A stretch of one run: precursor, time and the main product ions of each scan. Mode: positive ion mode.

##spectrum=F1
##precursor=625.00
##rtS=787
91.054 ... 7
98.961 ... 8
98.985 ... 10
100.076 ... 58
124.087 ... 26
133.085 ... 8
148.088 ... 8
201.047 ... 100
202.051 ... 12
229.142 ... 12
279.094 ... 97
280.097 ... 18
281.049 ... 6
301.075 ... 14
319.225 ... 6
355.071 ... 6
399.307 ... 16
413.323 ... 13
425.359 ... 15
429.320 ... 13
441.297 ... 13
443.334 ... 24
457.349 ... 16
469.386 ... 23
470.391 ... 7
473.344 ... 9
479.266 ... 6
487.361 ... 17
501.380 ... 9
513.413 ... 22
514.415 ... 6
517.370 ... 6
531.388 ... 9
545.399 ... 7
557.439 ... 6
575.415 ... 8
END

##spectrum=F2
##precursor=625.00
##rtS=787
91.054 ... 7
98.962 ... 7
98.985 ... 9
100.076 ... 57
124.087 ... 25
133.086 ... 8
148.088 ... 7
201.047 ... 99
202.049 ... 10
229.142 ... 12
230.142 ... 5
279.094 ... 100
280.098 ... 17
281.051 ... 5
301.077 ... 15
333.205 ... 6
355.071 ... 7
369.296 ... 5
399.308 ... 14
413.324 ... 11
425.360 ... 16
429.319 ... 10
441.297 ... 16
443.334 ... 24
457.352 ... 15
469.387 ... 21
473.346 ... 9
479.263 ... 6
487.360 ... 18
501.377 ... 7
513.414 ... 16
514.418 ... 6
517.372 ... 7
531.386 ... 10
545.402 ... 5
575.415 ... 6
END

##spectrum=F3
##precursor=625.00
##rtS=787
91.054 ... 6
98.962 ... 8
98.985 ... 8
100.076 ... 57
124.087 ... 24
133.085 ... 7
148.088 ... 8
201.047 ... 100
202.050 ... 12
229.142 ... 10
230.143 ... 6
279.094 ... 99
280.097 ... 18
281.051 ... 5
301.076 ... 14
333.204 ... 5
355.071 ... 6
355.281 ... 5
369.300 ... 5
399.308 ... 13
413.323 ... 10
425.360 ... 15
429.318 ... 13
441.299 ... 19
443.334 ... 22
444.338 ... 5
457.349 ... 15
469.387 ... 14
473.345 ... 8
487.361 ... 16
501.377 ... 8
513.414 ... 10
517.374 ... 5
531.383 ... 9
545.403 ... 5
575.413 ... 6
END

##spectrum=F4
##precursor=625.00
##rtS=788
91.054 ... 7
98.962 ... 7
98.985 ... 8
100.076 ... 62
124.087 ... 25
133.086 ... 8
148.087 ... 8
173.052 ... 5
201.047 ... 95
202.049 ... 9
229.141 ... 12
230.143 ... 5
279.094 ... 100
280.097 ... 16
301.076 ... 14
319.226 ... 6
349.197 ... 5
355.070 ... 7
399.308 ... 13
413.323 ... 11
425.360 ... 12
429.317 ... 11
441.297 ... 23
442.301 ... 7
443.335 ... 26
444.336 ... 6
457.352 ... 13
469.387 ... 11
473.345 ... 11
487.360 ... 17
501.378 ... 9
513.414 ... 10
517.373 ... 5
531.387 ... 9
545.410 ... 5
575.412 ... 7
END

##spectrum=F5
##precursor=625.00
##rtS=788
91.054 ... 7
98.962 ... 8
98.984 ... 9
100.076 ... 61
124.087 ... 27
133.086 ... 8
148.087 ... 8
201.047 ... 94
202.050 ... 10
229.140 ... 11
230.141 ... 6
279.094 ... 100
280.098 ... 17
301.076 ... 13
319.225 ... 5
333.204 ... 6
355.070 ... 6
355.282 ... 6
399.308 ... 17
413.324 ... 13
425.361 ... 11
429.317 ... 9
441.298 ... 30
442.301 ... 9
443.334 ... 23
444.338 ... 6
457.350 ... 16
469.388 ... 7
473.345 ... 10
487.361 ... 16
501.378 ... 9
513.411 ... 8
517.373 ... 7
531.388 ... 11
561.393 ... 6
575.412 ... 6
END

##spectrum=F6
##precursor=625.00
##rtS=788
91.054 ... 6
98.962 ... 7
98.984 ... 8
100.076 ... 54
124.087 ... 25
133.087 ... 8
148.088 ... 7
201.047 ... 98
202.050 ... 12
229.141 ... 10
230.142 ... 5
279.094 ... 100
280.097 ... 17
283.176 ... 5
301.076 ... 13
333.203 ... 5
355.070 ... 5
355.283 ... 6
399.307 ... 13
413.323 ... 11
425.359 ... 5
429.319 ... 10
441.298 ... 28
442.298 ... 8
443.334 ... 27
444.336 ... 5
457.349 ... 15
473.347 ... 8
487.360 ... 17
501.376 ... 7
513.410 ... 5
517.369 ... 8
531.388 ... 10
545.401 ... 6
575.412 ... 7
619.440 ... 5
END

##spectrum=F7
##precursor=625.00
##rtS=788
91.054 ... 7
98.962 ... 10
98.984 ... 8
100.076 ... 60
124.087 ... 26
133.086 ... 9
148.087 ... 10
149.024 ... 6
173.051 ... 5
201.047 ... 92
202.050 ... 11
229.142 ... 10
230.142 ... 5
279.094 ... 100
280.098 ... 18
301.076 ... 14
355.069 ... 7
399.308 ... 14
413.323 ... 11
429.318 ... 10
441.297 ... 36
442.302 ... 10
443.334 ... 25
444.338 ... 5
457.350 ... 15
473.345 ... 9
479.261 ... 5
487.361 ... 16
501.374 ... 8
513.414 ... 7
517.370 ... 7
531.389 ... 12
545.402 ... 6
561.401 ... 5
575.416 ... 6
619.437 ... 6
END

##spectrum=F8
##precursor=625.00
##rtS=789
91.054 ... 5
98.962 ... 8
98.984 ... 7
100.076 ... 57
124.087 ... 23
133.086 ... 8
148.087 ... 5
149.025 ... 7
173.051 ... 4
201.047 ... 91
202.051 ... 12
229.142 ... 11
230.144 ... 5
279.094 ... 100
280.098 ... 19
301.075 ... 14
333.204 ... 5
355.069 ... 6
399.309 ... 15
413.325 ... 11
429.318 ... 11
441.298 ... 40
442.302 ... 11
443.335 ... 22
444.336 ... 5
457.350 ... 14
473.345 ... 8
479.261 ... 5
487.360 ... 15
501.375 ... 6
513.411 ... 6
517.374 ... 7
531.386 ... 9
561.397 ... 5
575.415 ... 6
619.446 ... 6
END

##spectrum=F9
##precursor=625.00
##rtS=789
91.054 ... 6
98.962 ... 7
98.985 ... 9
100.076 ... 59
124.087 ... 26
133.087 ... 8
148.086 ... 8
149.022 ... 6
201.047 ... 97
202.050 ... 12
229.143 ... 11
230.140 ... 5
279.093 ... 100
280.097 ... 19
283.175 ... 5
301.075 ... 13
333.204 ... 5
355.070 ... 7
369.298 ... 5
385.292 ... 5
399.307 ... 14
413.323 ... 10
429.318 ... 11
441.298 ... 53
442.300 ... 15
443.332 ... 23
444.337 ... 6
457.351 ... 16
473.346 ... 10
487.360 ... 15
501.377 ... 8
513.414 ... 7
531.386 ... 11
545.402 ... 5
575.414 ... 7
619.440 ... 5
END

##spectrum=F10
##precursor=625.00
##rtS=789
91.055 ... 6
98.962 ... 9
98.984 ... 8
100.076 ... 57
124.087 ... 23
133.088 ... 10
148.088 ... 9
149.024 ... 8
201.047 ... 93
202.050 ... 11
229.142 ... 11
279.093 ... 100
280.097 ... 18
281.052 ... 6
301.077 ... 14
355.070 ... 7
355.284 ... 6
369.298 ... 6
385.291 ... 5
399.309 ... 15
413.324 ... 11
429.318 ... 10
441.298 ... 56
442.302 ... 14
443.333 ... 23
444.341 ... 6
457.349 ... 16
473.346 ... 10
487.361 ... 16
501.377 ... 8
513.414 ... 6
517.372 ... 7
531.386 ... 10
545.402 ... 6
575.412 ... 7
619.444 ... 6
END

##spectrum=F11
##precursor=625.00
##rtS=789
83.061 ... 5
91.054 ... 7
98.963 ... 8
98.984 ... 7
100.076 ... 53
124.087 ... 22
133.087 ... 6
148.087 ... 7
149.023 ... 7
201.047 ... 89
202.050 ... 11
229.142 ... 13
279.093 ... 100
280.097 ... 19
301.075 ... 13
355.070 ... 5
355.283 ... 5
385.293 ... 4
399.307 ... 12
413.323 ... 10
429.319 ... 10
441.297 ... 53
442.300 ... 13
443.333 ... 24
444.338 ... 6
457.350 ... 13
473.345 ... 8
487.358 ... 12
501.375 ... 8
513.414 ... 4
517.372 ... 7
531.387 ... 8
545.403 ... 5
561.392 ... 5
575.412 ... 5
619.440 ... 5
END

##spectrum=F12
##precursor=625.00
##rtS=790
91.055 ... 7
98.962 ... 7
98.985 ... 9
100.076 ... 58
124.087 ... 25
133.086 ... 8
148.088 ... 8
149.023 ... 8
173.052 ... 4
201.046 ... 86
202.051 ... 9
229.141 ... 11
279.093 ... 100
280.097 ... 17
281.052 ... 4
301.076 ... 16
335.220 ... 4
355.070 ... 7
385.295 ... 5
399.309 ... 13
413.323 ... 11
429.317 ... 9
441.297 ... 59
442.301 ... 15
443.334 ... 23
444.337 ... 5
457.348 ... 14
473.343 ... 9
487.360 ... 13
488.363 ... 5
501.374 ... 8
517.368 ... 6
531.386 ... 11
545.400 ... 5
561.401 ... 5
575.413 ... 7
END

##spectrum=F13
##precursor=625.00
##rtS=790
98.963 ... 8
98.985 ... 8
100.076 ... 66
124.087 ... 27
133.086 ... 8
148.086 ... 8
149.023 ... 9
201.046 ... 91
202.049 ... 10
229.141 ... 11
230.141 ... 5
279.094 ... 100
280.097 ... 18
301.076 ... 14
333.204 ... 5
335.221 ... 5
355.072 ... 8
385.292 ... 6
399.308 ... 15
413.323 ... 10
429.318 ... 12
441.297 ... 69
442.301 ... 19
443.334 ... 28
444.335 ... 5
457.351 ... 16
469.387 ... 6
473.346 ... 10
487.360 ... 15
501.374 ... 8
517.368 ... 7
531.386 ... 10
545.404 ... 6
575.414 ... 6
605.424 ... 6
619.440 ... 6
END

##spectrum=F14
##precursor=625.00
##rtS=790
91.054 ... 6
98.961 ... 6
98.985 ... 9
100.076 ... 56
124.087 ... 23
133.087 ... 9
148.088 ... 6
149.024 ... 8
201.047 ... 86
202.050 ... 11
229.142 ... 10
279.093 ... 100
280.098 ... 20
301.076 ... 14
319.226 ... 5
355.071 ... 8
355.282 ... 5
369.297 ... 5
399.309 ... 14
413.324 ... 9
429.320 ... 11
441.298 ... 67
442.300 ... 15
443.333 ... 22
444.339 ... 6
457.349 ... 15
473.346 ... 8
487.361 ... 15
488.364 ... 4
501.376 ... 7
517.371 ... 7
531.385 ... 9
545.403 ... 5
561.397 ... 5
575.413 ... 7
619.436 ... 6
END

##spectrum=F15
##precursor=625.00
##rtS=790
83.060 ... 5
91.055 ... 7
98.962 ... 8
98.985 ... 8
100.076 ... 57
124.087 ... 24
133.086 ... 7
148.086 ... 7
149.024 ... 10
173.052 ... 5
201.047 ... 89
202.048 ... 8
229.142 ... 10
230.141 ... 5
279.094 ... 100
280.098 ... 19
301.076 ... 14
333.203 ... 5
355.071 ... 8
385.293 ... 5
399.308 ... 14
413.324 ... 10
429.318 ... 11
441.297 ... 61
442.300 ... 14
443.332 ... 26
444.337 ... 5
457.350 ... 14
473.345 ... 8
487.361 ... 15
501.378 ... 8
531.387 ... 8
545.403 ... 5
575.412 ... 8
605.425 ... 5
619.443 ... 5
END

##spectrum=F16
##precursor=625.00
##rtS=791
91.055 ... 5
98.962 ... 8
98.984 ... 7
100.076 ... 61
124.087 ... 25
133.087 ... 10
148.087 ... 9
149.023 ... 10
173.052 ... 5
201.047 ... 96
202.050 ... 10
229.140 ... 11
230.141 ... 5
279.094 ... 100
280.097 ... 19
301.075 ... 14
333.203 ... 6
355.072 ... 6
355.283 ... 5
385.292 ... 7
399.307 ... 14
413.324 ... 11
429.317 ... 11
441.297 ... 72
442.302 ... 20
443.333 ... 24
444.336 ... 6
457.349 ... 16
469.387 ... 5
473.346 ... 9
487.361 ... 17
501.376 ... 8
517.369 ... 8
531.386 ... 11
545.403 ... 7
575.414 ... 7
END

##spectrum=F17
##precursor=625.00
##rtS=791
91.054 ... 7
98.961 ... 8
98.985 ... 9
100.076 ... 61
124.087 ... 26
133.086 ... 8
148.087 ... 8
149.024 ... 13
201.047 ... 100
202.050 ... 9
229.141 ... 10
279.094 ... 100
280.097 ... 19
281.052 ... 5
301.076 ... 15
333.206 ... 6
355.069 ... 7
355.283 ... 6
369.297 ... 5
399.309 ... 15
413.324 ... 11
429.318 ... 11
441.297 ... 71
442.300 ... 17
443.333 ... 24
444.337 ... 6
457.350 ... 14
473.346 ... 8
487.361 ... 16
488.365 ... 5
501.376 ... 8
517.370 ... 7
531.387 ... 9
545.403 ... 5
575.413 ... 6
619.439 ... 5
END

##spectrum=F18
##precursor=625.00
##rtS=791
91.054 ... 6
98.962 ... 6
98.984 ... 7
100.076 ... 56
124.088 ... 26
133.086 ... 9
148.086 ... 7
149.024 ... 13
201.047 ... 100
202.050 ... 11
229.141 ... 9
279.094 ... 95
280.097 ... 17
281.053 ... 5
301.076 ... 13
333.204 ... 5
355.070 ... 9
355.283 ... 5
369.299 ... 5
371.101 ... 5
385.289 ... 5
399.309 ... 12
413.324 ... 10
429.091 ... 6
429.318 ... 11
441.297 ... 76
442.301 ... 20
443.334 ... 24
444.336 ... 5
457.350 ... 15
473.343 ... 9
487.361 ... 16
501.377 ... 8
517.371 ... 6
531.387 ... 9
575.413 ... 6
END

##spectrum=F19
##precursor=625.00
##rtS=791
91.054 ... 6
98.961 ... 8
98.984 ... 8
100.076 ... 58
124.087 ... 25
133.086 ... 10
148.086 ... 6
149.024 ... 14
201.046 ... 86
202.050 ... 10
229.142 ... 11
230.141 ... 6
279.093 ... 91
280.096 ... 14
281.051 ... 5
301.075 ... 13
327.202 ... 5
333.204 ... 6
355.070 ... 8
369.296 ... 5
371.100 ... 5
385.292 ... 6
399.308 ... 14
413.323 ... 12
429.320 ... 13
441.297 ... 100
442.300 ... 24
443.332 ... 25
457.350 ... 15
473.343 ... 8
487.359 ... 16
501.376 ... 8
517.371 ... 6
531.387 ... 10
545.401 ... 6
561.395 ... 5
END

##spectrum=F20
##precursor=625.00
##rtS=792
91.054 ... 5
98.962 ... 7
98.984 ... 7
100.076 ... 59
124.087 ... 22
133.085 ... 7
148.088 ... 8
149.024 ... 15
173.051 ... 4
201.046 ... 80
202.050 ... 10
229.142 ... 10
230.140 ... 5
279.094 ... 100
280.097 ... 19
281.051 ... 5
301.076 ... 15
355.070 ... 8
369.298 ... 6
371.099 ... 5
399.309 ... 12
413.323 ... 12
429.319 ... 10
441.297 ... 100
442.300 ... 23
443.335 ... 23
444.339 ... 5
457.349 ... 13
473.346 ... 8
487.359 ... 15
501.375 ... 7
531.386 ... 9
545.405 ... 5
561.396 ... 5
575.409 ... 5
619.439 ... 5
END

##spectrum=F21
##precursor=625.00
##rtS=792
91.054 ... 5
98.962 ... 5
98.984 ... 6
100.076 ... 49
124.088 ... 19
133.086 ... 6
148.087 ... 7
149.023 ... 15
201.047 ... 69
202.050 ... 9
229.141 ... 7
279.094 ... 78
280.097 ... 14
281.050 ... 5
301.077 ... 11
349.197 ... 4
355.070 ... 8
371.101 ... 4
399.309 ... 11
413.323 ... 10
429.089 ... 4
429.319 ... 8
441.297 ... 100
442.301 ... 27
443.333 ... 20
457.350 ... 13
473.344 ... 6
487.361 ... 11
501.376 ... 6
531.387 ... 8
545.405 ... 4
575.413 ... 5
619.437 ... 4
END

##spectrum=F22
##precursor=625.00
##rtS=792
91.055 ... 4
98.962 ... 5
98.985 ... 5
100.076 ... 41
124.087 ... 14
133.086 ... 6
148.088 ... 6
149.023 ... 14
201.047 ... 60
202.050 ... 6
229.141 ... 6
279.094 ... 58
280.096 ... 10
281.051 ... 5
301.075 ... 8
355.069 ... 8
369.298 ... 4
371.100 ... 5
399.308 ... 9
413.324 ... 6
429.089 ... 5
429.318 ... 7
441.297 ... 100
442.301 ... 29
443.332 ... 17
445.121 ... 4
457.348 ... 9
473.341 ... 5
487.359 ... 9
501.375 ... 5
517.374 ... 4
531.385 ... 6
575.415 ... 4
END

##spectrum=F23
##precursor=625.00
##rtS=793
91.054 ... 4
98.962 ... 5
98.984 ... 4
100.076 ... 38
124.087 ... 14
133.086 ... 5
148.087 ... 4
149.023 ... 16
201.046 ... 56
202.050 ... 7
229.142 ... 7
279.094 ... 66
280.098 ... 11
281.051 ... 6
301.075 ... 10
341.019 ... 5
355.069 ... 13
371.101 ... 10
399.307 ... 9
413.323 ... 7
429.088 ... 9
429.318 ... 6
441.297 ... 100
442.301 ... 26
443.331 ... 16
444.336 ... 4
445.119 ... 6
457.350 ... 10
473.344 ... 5
487.361 ... 9
501.376 ... 5
531.388 ... 6
END

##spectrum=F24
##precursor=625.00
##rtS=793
98.985 ... 5
100.076 ... 35
124.088 ... 14
133.086 ... 5
149.024 ... 14
201.047 ... 55
202.051 ... 6
207.033 ... 5
223.065 ... 6
229.141 ... 5
266.999 ... 5
279.094 ... 59
280.096 ... 10
281.052 ... 10
301.075 ... 8
341.017 ... 12
355.069 ... 22
356.072 ... 7
357.068 ... 5
371.101 ... 18
372.103 ... 6
399.309 ... 9
413.322 ... 6
429.088 ... 15
429.318 ... 7
430.089 ... 6
441.297 ... 100
442.301 ... 28
443.332 ... 15
445.119 ... 8
457.351 ... 9
473.347 ... 6
487.359 ... 9
501.376 ... 4
531.383 ... 6
END

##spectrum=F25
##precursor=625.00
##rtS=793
100.076 ... 33
124.087 ... 13
149.024 ... 15
201.047 ... 49
202.050 ... 5
207.032 ... 8
223.065 ... 10
229.141 ... 5
267.000 ... 9
279.093 ... 55
280.098 ... 11
281.051 ... 14
297.084 ... 6
301.075 ... 9
341.018 ... 19
342.019 ... 5
355.070 ... 33
356.071 ... 11
357.069 ... 6
371.101 ... 30
372.102 ... 10
373.100 ... 7
399.310 ... 7
413.323 ... 5
429.089 ... 24
429.317 ... 6
430.090 ... 9
431.088 ... 5
441.297 ... 100
442.301 ... 27
443.333 ... 13
445.120 ... 15
446.122 ... 6
457.349 ... 8
473.345 ... 5
487.360 ... 8
END

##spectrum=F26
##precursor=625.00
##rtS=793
100.076 ... 28
124.087 ... 12
149.024 ... 14
201.047 ... 44
202.050 ... 5
207.033 ... 14
223.064 ... 16
267.000 ... 13
279.093 ... 50
280.097 ... 9
281.052 ... 21
297.083 ... 9
301.075 ... 8
341.018 ... 28
342.018 ... 8
343.017 ... 6
355.070 ... 47
356.070 ... 16
357.068 ... 10
371.101 ... 47
372.102 ... 16
373.100 ... 9
399.307 ... 7
413.324 ... 6
429.089 ... 35
429.317 ... 6
430.089 ... 13
431.086 ... 9
441.297 ... 100
442.301 ... 26
443.333 ... 13
445.120 ... 22
446.120 ... 8
447.118 ... 5
457.349 ... 7
487.360 ... 7
END

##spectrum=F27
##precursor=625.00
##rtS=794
100.076 ... 31
124.087 ... 10
149.024 ... 14
201.047 ... 43
207.033 ... 18
223.064 ... 21
267.000 ... 19
279.094 ... 47
280.097 ... 8
281.051 ... 29
282.052 ... 8
297.082 ... 12
301.076 ... 7
341.018 ... 41
342.017 ... 12
343.016 ... 8
355.069 ... 68
356.070 ... 21
357.068 ... 13
371.101 ... 63
372.102 ... 23
373.099 ... 13
399.308 ... 7
429.088 ... 51
429.316 ... 6
430.090 ... 21
431.087 ... 13
441.297 ... 100
442.301 ... 27
443.333 ... 12
445.120 ... 31
446.121 ... 12
447.118 ... 7
457.350 ... 7
487.360 ... 7
531.388 ... 5
END

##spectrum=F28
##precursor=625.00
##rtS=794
100.076 ... 30
124.087 ... 12
147.067 ... 7
149.024 ... 14
201.047 ... 43
207.033 ... 23
223.064 ... 27
266.999 ... 24
279.093 ... 42
280.096 ... 7
281.051 ... 37
282.052 ... 9
297.083 ... 15
340.358 ... 8
341.018 ... 52
342.018 ... 15
343.016 ... 10
355.070 ... 81
356.070 ... 27
357.068 ... 17
371.101 ... 77
372.102 ... 26
373.100 ... 15
399.308 ... 7
429.088 ... 59
429.317 ... 6
430.090 ... 24
431.087 ... 15
441.297 ... 100
442.300 ... 27
443.334 ... 13
445.120 ... 37
446.121 ... 15
447.118 ... 9
457.350 ... 7
487.361 ... 7
END

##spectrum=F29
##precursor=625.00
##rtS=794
100.076 ... 30
124.087 ... 11
149.024 ... 17
191.002 ... 7
201.046 ... 46
207.032 ... 27
223.064 ... 30
267.000 ... 26
279.094 ... 49
280.097 ... 10
281.052 ... 41
282.052 ... 11
297.083 ... 17
301.075 ... 8
340.357 ... 25
341.018 ... 56
342.019 ... 17
343.016 ... 11
355.070 ... 93
356.071 ... 29
357.068 ... 19
371.101 ... 87
372.102 ... 29
373.099 ... 18
399.306 ... 7
429.088 ... 67
430.089 ... 26
431.087 ... 18
441.297 ... 100
442.301 ... 24
443.333 ... 12
445.120 ... 43
446.121 ... 18
447.119 ... 10
457.350 ... 7
487.361 ... 7
END

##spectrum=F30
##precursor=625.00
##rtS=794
100.076 ... 29
124.087 ... 10
147.066 ... 6
149.024 ... 20
201.047 ... 41
207.033 ... 22
223.064 ... 26
267.000 ... 22
279.094 ... 44
280.097 ... 8
281.051 ... 36
282.052 ... 8
297.083 ... 14
301.075 ... 6
340.357 ... 69
341.018 ... 49
341.360 ... 16
342.018 ... 14
343.016 ... 10
355.070 ... 79
356.071 ... 26
357.068 ... 16
371.101 ... 73
372.102 ... 26
373.100 ... 15
399.308 ... 7
429.088 ... 58
430.089 ... 23
431.087 ... 15
441.297 ... 100
442.301 ... 25
443.333 ... 13
445.120 ... 38
446.122 ... 16
447.117 ... 10
487.359 ... 7
END

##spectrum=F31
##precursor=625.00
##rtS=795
100.076 ... 16
124.087 ... 6
149.024 ... 11
201.047 ... 24
207.033 ... 11
223.064 ... 13
267.000 ... 12
279.094 ... 26
280.097 ... 4
281.051 ... 18
282.052 ... 4
297.082 ... 7
301.077 ... 5
340.357 ... 100
341.018 ... 26
341.361 ... 24
342.019 ... 8
343.015 ... 4
355.070 ... 40
356.071 ... 13
357.068 ... 7
371.101 ... 39
372.101 ... 13
373.100 ... 8
429.088 ... 29
430.089 ... 11
431.087 ... 8
441.298 ... 61
442.301 ... 14
443.330 ... 7
445.119 ... 19
446.121 ... 6
447.119 ... 5
487.360 ... 5
END

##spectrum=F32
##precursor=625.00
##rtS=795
100.076 ... 8
149.024 ... 6
201.047 ... 13
207.033 ... 4
223.064 ... 5
266.999 ... 5
279.094 ... 13
281.051 ... 7
340.357 ... 100
341.018 ... 9
341.361 ... 24
355.070 ... 16
356.070 ... 5
371.101 ... 14
372.102 ... 5
429.089 ... 11
430.089 ... 4
441.297 ... 30
442.301 ... 8
445.120 ... 7
END

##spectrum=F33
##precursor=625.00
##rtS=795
100.076 ... 5
201.047 ... 6
279.094 ... 7
340.357 ... 100
341.361 ... 24
355.070 ... 6
371.101 ... 6
429.088 ... 4
441.298 ... 19
442.301 ... 5
END

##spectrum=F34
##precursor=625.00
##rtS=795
100.076 ... 4
149.024 ... 4
201.046 ... 7
279.094 ... 8
340.357 ... 100
341.359 ... 24
441.297 ... 19
442.301 ... 5
END

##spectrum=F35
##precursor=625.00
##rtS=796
201.047 ... 6
279.094 ... 6
340.357 ... 100
341.362 ... 27
441.297 ... 16
442.301 ... 4
END

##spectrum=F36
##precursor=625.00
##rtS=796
201.047 ... 4
279.094 ... 5
340.358 ... 100
341.361 ... 21
342.364 ... 5
441.297 ... 14
END

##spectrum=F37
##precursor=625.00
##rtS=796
201.047 ... 4
279.093 ... 5
340.357 ... 100
341.360 ... 18
441.297 ... 15
442.301 ... 4
END

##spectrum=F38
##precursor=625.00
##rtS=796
100.076 ... 4
149.024 ... 6
201.046 ... 7
279.094 ... 7
340.357 ... 100
341.360 ... 24
441.297 ... 25
442.300 ... 6
END

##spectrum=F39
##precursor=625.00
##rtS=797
100.076 ... 6
149.024 ... 9
201.046 ... 9
279.093 ... 9
284.295 ... 5
340.357 ... 100
341.361 ... 24
441.297 ... 38
442.300 ... 10
END

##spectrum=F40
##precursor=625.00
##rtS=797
100.076 ... 12
124.087 ... 4
149.024 ... 16
201.047 ... 17
279.094 ... 17
284.295 ... 7
340.357 ... 100
341.361 ... 22
366.372 ... 7
441.297 ... 69
442.300 ... 19
443.326 ... 6
END

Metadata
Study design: Root exudates of 19 cover crop species grown hydroponically were profiled by LC-MS/MS in DIA mode. The design compares exudate chemistry across crop species, with three replicates per species plus QC, prep and water blanks.
Sample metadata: method: UPLC T3 column, positive mode, Q-TOF DIA; run type: blank
Dataset: CoverCrop RootExudates LCMS/MS DIA
Tags: cover crops, root exudates
